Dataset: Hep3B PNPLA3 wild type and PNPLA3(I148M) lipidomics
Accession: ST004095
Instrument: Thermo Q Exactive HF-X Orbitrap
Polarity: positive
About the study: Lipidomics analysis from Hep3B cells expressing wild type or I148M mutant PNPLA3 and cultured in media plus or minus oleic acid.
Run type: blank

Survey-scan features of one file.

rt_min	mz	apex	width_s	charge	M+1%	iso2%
24.86	401.3245	1.2e5	26	-	-	-
24.86	751.6327	1.2e5	9	-	-	-
24.86	302.1961	1.2e5	14	-	-	-
24.87	479.4824	1.7e5	44	-	-	-
24.87	204.1231	1.5e5	27	-	-	-
24.87	235.1007	1.5e5	20	-	-	-
24.87	982.8625	1.4e5	19	-	-	-
24.87	707.6358	1.4e5	11	-	-	-
24.87	389.2514	1.3e5	6	-	-	-
24.87	241.1798	9.4e4	10	-	-	-
24.87	399.3469	9.2e4	6	-	-	-
24.89	1002.9075	1.8e5	31	-	-	-
24.89	707.0804	1.3e5	15	-	-	-
24.89	464.3572	1.3e5	26	-	-	-
24.89	225.1849	1.2e5	56	-	-	-
24.89	269.1745	1.2e5	10	-	-	-
24.89	435.4563	1.1e5	12	-	-	-
24.89	302.7908	1.1e5	11	-	-	-
24.90	816.7183	1.6e5	26	-	-	-
24.90	775.6728	1.1e5	10	-	-	-
24.90	777.7181	1.1e5	8	-	-	-
24.91	335.2208	1.6e5	36	-	-	-
24.91	580.5175	1.3e5	9	-	-	-
24.91	498.9012	1.2e5	30	-	-	-
24.91	395.3551	1.1e5	7	-	-	-
24.91	213.1598	8.3e4	12	-	-	-
24.93	294.2426	1.5e5	22	-	-	-
24.93	275.2006	1.2e5	4	-	-	-
24.93	311.2943	9.3e4	5	-	-	-
24.94	553.5005	1.9e5	41	-	-	-
24.94	566.5429	1.7e5	32	-	-	-
24.94	649.6308	1.6e5	196	-	-	-
24.94	353.2300	1.5e5	64	-	-	-
24.94	624.5439	1.3e5	34	-	-	-
24.94	694.6898	1.2e5	4	-	-	-
24.94	652.5751	1.1e5	10	-	-	-
24.94	271.1902	9.6e4	6	-	-	-
24.94	243.0195	9.5e4	20	-	-	-
24.96	563.5341	1.6e5	16	-	-	-
24.96	594.5724	1.6e5	8	-	-	-
24.96	546.5277	1.5e5	16	-	-	-
24.96	820.5989	1.5e5	39	-	-	-
24.96	722.5880	1.3e5	13	-	-	-
24.96	507.5142	1.2e5	30	-	-	-
24.96	308.2431	1.1e5	5	-	-	-
24.96	253.2163	1.1e5	18	-	-	-
24.96	649.5566	1.1e5	8	-	-	-
24.96	267.1952	8.9e4	6	-	-	-
24.97	965.8629	1.7e5	6	-	-	-
24.97	241.2161	1.6e5	4	-	-	-
24.97	759.5226	1.4e5	25	-	-	-
24.97	369.2981	1.3e5	7	-	-	-
24.97	469.3927	1.3e5	24	-	-	-
24.97	211.1692	1.3e5	6	-	-	-
24.97	815.7783	1.1e5	11	-	-	-
24.97	207.1590	1.1e5	9	-	-	-
24.97	970.8913	9.1e4	5	-	-	-
24.99	294.1486	1.8e5	5	-	-	-
24.99	257.1361	1.6e5	78	-	-	-
24.99	257.2669	1.1e5	10	-	-	-
24.99	248.1240	1.1e5	5	-	-	-
24.99	238.1437	9.0e4	9	-	-	-
25.00	463.3533	1.8e5	108	-	-	-
25.00	696.4378	1.6e5	3	-	-	-
25.00	1012.9172	1.5e5	9	-	-	-
25.00	457.3504	1.1e5	6	-	-	-
25.00	1021.8309	9.5e4	6	-	-	-
25.02	210.9777	1.8e5	5	-	-	-
25.02	413.3241	1.6e5	6	-	-	-
25.02	356.1452	1.5e5	4	-	-	-
25.02	328.1140	1.5e5	4	-	-	-
25.02	685.4358	1.4e5	16	-	-	-
25.02	445.2885	1.4e5	4	-	-	-
25.02	412.3210	1.3e5	4	-	-	-
25.02	443.3345	1.3e5	4	-	-	-
25.02	425.2871	1.1e5	6	-	-	-
25.02	533.2300	8.9e4	4	-	-	-
25.02	740.4647	7.8e4	6	-	-	-
25.03	560.8710	1.8e5	4	-	-	-
25.03	345.8975	1.7e5	5	-	-	-
25.03	731.4587	1.6e5	4	-	-	-
25.03	770.8510	1.5e5	3	-	-	-
25.03	838.8378	1.5e5	4	-	-	-
25.03	599.8818	1.4e5	3	-	-	-
25.03	208.1334	1.4e5	8	-	-	-
25.03	305.1571	1.3e5	8	-	-	-
25.03	281.1727	1.1e5	9	-	-	-
25.03	628.8586	1.1e5	4	-	-	-
25.03	559.5167	9.9e4	4	-	-	-
25.03	255.0587	9.0e4	6	-	-	-
25.03	399.3083	8.4e4	4	-	-	-
25.05	280.9922	1.8e5	6	-	-	-
25.05	306.8947	1.8e5	4	-	-	-
25.05	263.1167	1.6e5	14	-	-	-
25.05	287.1256	1.5e5	8	-	-	-
25.05	211.2170	1.5e5	6	-	-	-
25.05	544.8942	1.5e5	5	-	-	-
25.05	514.8756	1.5e5	5	-	-	-
25.05	753.4718	1.5e5	4	-	-	-
25.05	246.9452	1.4e5	4	-	-	-
